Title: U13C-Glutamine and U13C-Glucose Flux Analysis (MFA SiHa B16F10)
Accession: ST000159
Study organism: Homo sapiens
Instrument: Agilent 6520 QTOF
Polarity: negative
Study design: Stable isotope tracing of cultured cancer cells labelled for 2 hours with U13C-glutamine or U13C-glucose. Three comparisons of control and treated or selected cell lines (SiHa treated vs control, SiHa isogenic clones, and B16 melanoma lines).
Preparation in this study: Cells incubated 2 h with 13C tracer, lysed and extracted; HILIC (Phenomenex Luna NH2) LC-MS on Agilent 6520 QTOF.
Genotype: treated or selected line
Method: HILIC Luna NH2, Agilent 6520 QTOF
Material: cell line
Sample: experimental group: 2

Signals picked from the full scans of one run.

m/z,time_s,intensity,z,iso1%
210.928,2009,3.4e3,-,-
209.067,2010,1.3e3,-,-
261.056,2012,1.2e3,-,-
318.888,2013,1.4e3,-,-
409.241,2013,1.1e3,-,-
254.906,2015,1.3e3,-,-
334.143,2015,1.1e3,-,-
274.880,2016,1.3e3,-,-
257.924,2016,1.2e3,-,-
176.981,2018,1.3e3,-,-
417.074,2018,1.1e3,1,38
235.181,2021,1.4e3,-,-
211.077,2022,2.3e3,-,-
436.969,2023,1.3e3,-,-
176.984,2023,1.2e3,-,-
193.054,2024,3.0e3,-,-
177.040,2024,1.8e3,-,-
440.872,2026,1.3e3,1,34
138.938,2027,1.3e3,-,-
409.238,2028,1.3e3,-,-
414.876,2028,1.2e3,-,-
294.890,2029,1.1e3,-,-
272.103,2032,1.1e3,-,-
352.858,2035,1.2e3,-,-
334.142,2038,1.1e3,-,-
234.925,2039,1.2e3,-,-
253.018,2041,1.7e3,-,-
174.059,2042,1.7e3,-,-
352.857,2042,1.3e3,-,-
249.034,2044,2.3e3,-,-
177.043,2047,1.4e3,-,-
138.939,2048,1.1e3,-,-
356.993,2049,1.8e3,-,-
176.929,2056,1.6e3,-,-
443.135,2056,1.2e3,-,-
820.585,2056,1.2e3,1,75
234.922,2057,2.0e3,-,-
249.032,2060,2.3e3,-,-
209.069,2061,1.2e3,-,-
465.155,2065,1.5e3,-,-
476.842,2068,1.1e3,-,-
249.032,2069,2.1e3,-,-
820.576,2071,1.5e3,-,-
409.241,2071,1.1e3,-,-
465.162,2073,1.6e3,-,-
211.078,2078,1.8e3,-,-
234.920,2078,1.2e3,-,-
249.031,2079,2.3e3,-,-
288.911,2079,1.3e3,-,-
440.872,2079,1.2e3,-,-
274.054,2079,1.0e3,-,-
234.925,2095,1.4e3,-,-
